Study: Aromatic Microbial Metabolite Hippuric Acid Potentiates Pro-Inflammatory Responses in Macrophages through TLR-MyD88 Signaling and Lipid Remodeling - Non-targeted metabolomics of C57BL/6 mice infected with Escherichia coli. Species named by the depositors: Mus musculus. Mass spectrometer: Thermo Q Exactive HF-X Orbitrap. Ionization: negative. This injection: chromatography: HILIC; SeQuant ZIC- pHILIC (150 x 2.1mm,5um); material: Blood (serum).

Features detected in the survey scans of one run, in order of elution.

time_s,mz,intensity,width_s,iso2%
77,227.2018,3.2e6,51,-
77,311.2957,4.6e5,9,-
77,339.3270,2.3e5,10,-
77,353.3427,2.2e5,8,-
77,281.1430,1.6e5,7,-
77,381.3376,1.4e5,8,-
77,353.2006,1.4e5,9,-
77,383.3170,1.3e5,12,-
77,411.3482,1.1e5,12,-
77,395.3532,1.1e5,8,-
77,439.3796,1.1e5,12,-
78,199.1704,2.4e6,9,-
78,269.2488,1.4e6,10,-
78,447.1347,7.5e5,8,-
78,297.2800,4.6e5,9,-
78,251.0961,3.3e5,7,-
78,70.8170,3.1e5,9,-
78,70.8176,2.5e5,8,-
78,339.2904,1.7e5,11,-
78,279.1273,1.4e5,7,-
78,355.2856,1.3e5,17,-
78,184.1469,1.3e5,9,-
78,277.1447,1.2e5,10,-
78,325.2750,1.1e5,11,-
78,191.1548,9.3e4,9,-
78,341.1793,9.2e4,7,-
79,241.2175,1.7e6,11,-
79,297.2436,1.2e6,9,-
79,583.3607,1.5e5,7,-
79,167.0535,1.1e5,20,-
79,414.2136,1.0e5,8,-
79,383.2807,1.0e5,16,-
79,353.3062,9.3e4,8,-
79,267.2331,9.3e4,44,-
80,219.1756,5.0e6,9,-
80,115.0400,1.1e6,20,-
80,85.0295,9.2e5,8,-
80,213.1861,7.5e5,17,-
80,269.2124,6.6e5,8,-
80,299.2592,3.6e5,17,-
